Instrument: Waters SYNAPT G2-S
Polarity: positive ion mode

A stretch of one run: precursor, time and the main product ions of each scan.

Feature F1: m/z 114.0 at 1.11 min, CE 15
55.5: 100

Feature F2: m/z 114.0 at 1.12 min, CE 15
105.4: 100

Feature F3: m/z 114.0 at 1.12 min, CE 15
97.5: 100 / 89.3: 48 / 88.6: 79 / 81.0: 52 / 72.9: 66 /
53.9: 99

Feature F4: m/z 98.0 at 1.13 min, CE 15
85.2: 100

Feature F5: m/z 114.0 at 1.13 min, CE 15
114.1: 100 / 114.1: 74

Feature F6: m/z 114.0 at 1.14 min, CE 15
102.3: 100 / 92.8: 67 / 56.9: 41

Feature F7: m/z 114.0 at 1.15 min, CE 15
114.0: 33 / 109.6: 100 / 69.5: 40 / 66.1: 50 / 64.8: 69 /
62.8: 35 / 59.6: 35 / 57.7: 42

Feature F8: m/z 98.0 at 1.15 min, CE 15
81.1: 100

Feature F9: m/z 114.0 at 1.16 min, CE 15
107.7: 100

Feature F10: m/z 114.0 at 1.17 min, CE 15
107.3: 34 / 96.9: 26 / 81.9: 59 / 78.7: 23 / 72.7: 38 /
69.7: 100 / 54.7: 33

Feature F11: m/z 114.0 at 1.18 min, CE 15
114.0: 37 / 85.3: 100 / 72.9: 34

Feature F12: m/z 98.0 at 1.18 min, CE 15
74.1: 100

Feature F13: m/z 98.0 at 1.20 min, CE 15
82.2: 100 / 80.5: 37 / 63.7: 70 / 54.1: 52 / 50.7: 26

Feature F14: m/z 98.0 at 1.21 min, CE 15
77.8: 35 / 66.2: 60 / 58.7: 37 / 56.8: 100

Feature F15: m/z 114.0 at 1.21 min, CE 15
111.4: 100

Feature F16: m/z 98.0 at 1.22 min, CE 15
83.3: 100

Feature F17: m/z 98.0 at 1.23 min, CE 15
70.7: 51 / 62.2: 100 / 61.9: 47 / 58.7: 32

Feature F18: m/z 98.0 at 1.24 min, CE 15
86.2: 78 / 78.3: 100 / 65.2: 68

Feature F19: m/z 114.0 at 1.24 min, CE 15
111.8: 100

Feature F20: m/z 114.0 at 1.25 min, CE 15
99.7: 44 / 96.4: 100 / 92.5: 44 / 74.9: 42 / 72.6: 53

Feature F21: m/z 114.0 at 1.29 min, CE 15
71.1: 100 / 52.7: 76

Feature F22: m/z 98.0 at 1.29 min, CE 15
62.1: 100

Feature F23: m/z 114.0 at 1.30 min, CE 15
71.9: 100

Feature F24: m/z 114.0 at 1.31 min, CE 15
114.0: 43 / 95.2: 100 / 77.1: 40

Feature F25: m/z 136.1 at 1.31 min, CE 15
136.1: 87 / 120.0: 69 / 119.0: 63 / 114.7: 100 / 90.5: 37

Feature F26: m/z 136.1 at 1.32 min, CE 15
136.1: 100 / 119.0: 31 / 102.0: 13 / 94.0: 12

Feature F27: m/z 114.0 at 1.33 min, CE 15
111.7: 85 / 94.6: 83 / 90.7: 83 / 88.3: 100 / 87.0: 98 /
78.9: 88 / 72.9: 90 / 63.6: 48 / 53.2: 56

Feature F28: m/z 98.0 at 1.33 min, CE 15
95.1: 100

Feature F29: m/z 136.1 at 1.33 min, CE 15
136.1: 99 / 136.1: 99 / 120.0: 100 / 97.0: 64 / 93.1: 47 /
70.4: 86

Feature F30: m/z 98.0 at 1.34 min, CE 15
52.2: 100

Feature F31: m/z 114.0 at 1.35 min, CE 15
114.1: 100 / 103.4: 66 / 97.1: 68 / 62.6: 54

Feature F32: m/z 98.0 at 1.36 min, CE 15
85.3: 100 / 58.3: 90

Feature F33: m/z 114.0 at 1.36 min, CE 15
105.9: 100 / 73.1: 87

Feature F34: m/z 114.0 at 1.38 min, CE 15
90.7: 52 / 79.9: 52 / 64.6: 79 / 52.9: 100

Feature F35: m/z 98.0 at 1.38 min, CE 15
65.4: 100

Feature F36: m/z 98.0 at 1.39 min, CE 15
57.2: 100

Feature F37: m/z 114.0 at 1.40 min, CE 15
114.1: 87 / 83.1: 100

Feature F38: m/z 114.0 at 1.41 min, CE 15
105.7: 100 / 79.4: 83

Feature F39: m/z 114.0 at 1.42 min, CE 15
104.4: 51 / 91.4: 45 / 76.7: 100 / 50.2: 52

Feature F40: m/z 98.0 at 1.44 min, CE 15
91.2: 100

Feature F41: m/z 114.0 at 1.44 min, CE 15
72.9: 39 / 50.9: 100

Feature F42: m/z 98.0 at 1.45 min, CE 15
69.8: 100

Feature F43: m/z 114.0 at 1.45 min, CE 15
114.0: 100

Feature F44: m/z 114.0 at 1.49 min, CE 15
114.0: 100

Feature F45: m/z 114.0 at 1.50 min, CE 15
109.9: 41 / 87.1: 100 / 75.5: 59 / 72.9: 92 / 54.0: 72

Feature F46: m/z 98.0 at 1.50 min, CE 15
94.3: 100

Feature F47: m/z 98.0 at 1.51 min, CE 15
95.3: 83 / 66.1: 50 / 54.7: 100

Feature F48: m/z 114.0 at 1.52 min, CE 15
74.5: 100 / 74.1: 93 / 72.9: 100

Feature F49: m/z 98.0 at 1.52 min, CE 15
79.2: 100

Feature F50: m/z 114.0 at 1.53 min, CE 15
80.1: 36 / 72.3: 100 / 53.3: 42

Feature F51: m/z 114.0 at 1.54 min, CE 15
106.5: 25 / 106.4: 27 / 55.8: 25 / 50.1: 100

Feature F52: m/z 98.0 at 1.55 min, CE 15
88.8: 53 / 60.0: 100

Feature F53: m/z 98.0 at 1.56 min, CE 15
81.4: 100 / 73.3: 51 / 59.2: 59 / 57.1: 63

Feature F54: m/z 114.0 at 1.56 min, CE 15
54.8: 100

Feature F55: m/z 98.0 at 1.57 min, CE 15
71.2: 47 / 69.4: 62 / 63.9: 100 / 62.2: 85 / 59.6: 88

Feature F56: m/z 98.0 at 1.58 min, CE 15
94.7: 100 / 92.6: 54

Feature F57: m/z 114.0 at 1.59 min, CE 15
114.0: 51 / 104.9: 33 / 86.8: 29 / 82.2: 47 / 72.9: 100 /
72.8: 47 / 56.9: 25

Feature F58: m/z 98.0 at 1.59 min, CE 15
95.3: 100

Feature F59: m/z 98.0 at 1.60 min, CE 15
91.7: 100

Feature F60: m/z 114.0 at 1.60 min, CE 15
114.0: 82 / 113.6: 82 / 84.5: 100

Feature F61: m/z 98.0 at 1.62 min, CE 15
94.5: 55 / 67.7: 52 / 59.4: 100

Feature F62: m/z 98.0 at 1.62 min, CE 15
89.3: 100

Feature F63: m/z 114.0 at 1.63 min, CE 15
114.1: 100

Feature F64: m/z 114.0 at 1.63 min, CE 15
107.6: 100 / 104.0: 75 / 94.9: 66 / 91.5: 55 / 87.7: 56 /
78.4: 69 / 54.4: 50

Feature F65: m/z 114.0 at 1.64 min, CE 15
95.1: 100

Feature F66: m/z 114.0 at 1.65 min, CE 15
99.4: 74 / 85.8: 100

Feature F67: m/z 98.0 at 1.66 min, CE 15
75.0: 42 / 75.0: 30 / 67.4: 42 / 64.2: 68 / 61.0: 100

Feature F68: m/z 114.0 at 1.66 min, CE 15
114.0: 79 / 60.3: 100

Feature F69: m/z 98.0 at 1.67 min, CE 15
84.0: 100

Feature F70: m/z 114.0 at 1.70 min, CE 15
112.4: 100 / 108.1: 61 / 60.5: 49 / 53.2: 18 / 52.1: 45

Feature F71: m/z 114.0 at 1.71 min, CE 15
104.6: 100 / 93.5: 70 / 74.3: 70 / 72.9: 56

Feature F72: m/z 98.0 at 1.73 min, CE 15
92.8: 100 / 88.2: 42 / 80.3: 79 / 54.5: 67 / 51.3: 97

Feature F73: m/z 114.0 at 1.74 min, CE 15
114.1: 100

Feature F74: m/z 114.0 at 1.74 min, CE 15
69.2: 52 / 67.7: 58 / 67.5: 40 / 63.4: 78 / 61.8: 100 /
52.0: 46

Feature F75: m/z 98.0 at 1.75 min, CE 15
63.5: 100

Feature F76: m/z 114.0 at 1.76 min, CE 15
107.1: 27 / 95.1: 21 / 91.0: 63 / 88.6: 43 / 87.7: 38 /
87.2: 100 / 70.9: 43 / 67.0: 40

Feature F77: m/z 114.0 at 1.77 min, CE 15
95.1: 69 / 76.8: 100

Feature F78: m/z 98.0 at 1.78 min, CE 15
63.2: 100

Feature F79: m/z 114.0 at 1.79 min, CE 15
95.6: 100 / 59.6: 76 / 51.8: 76

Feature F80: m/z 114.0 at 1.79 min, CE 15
114.1: 100 / 114.0: 25

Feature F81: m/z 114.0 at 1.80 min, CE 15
105.5: 72 / 94.7: 30 / 74.1: 39 / 71.4: 28 / 71.0: 28 /
56.8: 100 / 55.2: 41

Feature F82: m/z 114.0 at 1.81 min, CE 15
113.1: 100

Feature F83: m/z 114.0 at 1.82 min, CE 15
106.1: 52 / 102.2: 53 / 87.1: 47 / 86.0: 84 / 72.2: 100 /
55.1: 76

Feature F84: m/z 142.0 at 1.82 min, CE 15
101.0: 100 / 84.4: 81

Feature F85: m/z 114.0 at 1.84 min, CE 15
95.2: 100 / 60.9: 58 / 51.1: 79

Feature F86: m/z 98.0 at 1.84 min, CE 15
85.1: 100

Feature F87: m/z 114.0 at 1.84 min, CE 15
77.2: 100

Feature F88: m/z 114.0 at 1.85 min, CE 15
110.6: 58 / 107.1: 100 / 102.9: 29 / 100.0: 29 / 97.0: 30 /
92.6: 41 / 91.8: 32 / 80.4: 28 / 57.7: 23 / 52.3: 74

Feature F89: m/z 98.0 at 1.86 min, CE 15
81.0: 100

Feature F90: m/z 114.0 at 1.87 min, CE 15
102.2: 40 / 100.5: 51 / 97.4: 56 / 57.4: 100 / 55.7: 66

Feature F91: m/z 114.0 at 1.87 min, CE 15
78.5: 100

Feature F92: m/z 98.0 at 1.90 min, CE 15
80.8: 100

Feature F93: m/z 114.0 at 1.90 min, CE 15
111.6: 63 / 101.5: 100

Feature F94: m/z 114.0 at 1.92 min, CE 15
88.3: 100

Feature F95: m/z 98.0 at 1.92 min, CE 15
76.1: 100 / 61.3: 87

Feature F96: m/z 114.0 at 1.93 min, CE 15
72.9: 100

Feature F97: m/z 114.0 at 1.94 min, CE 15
97.4: 70 / 90.1: 100 / 86.8: 69 / 86.8: 67 / 59.8: 95

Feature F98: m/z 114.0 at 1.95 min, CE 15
97.1: 100

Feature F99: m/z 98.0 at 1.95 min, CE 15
78.2: 80 / 58.6: 100

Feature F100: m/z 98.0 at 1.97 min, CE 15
84.9: 100 / 64.2: 100
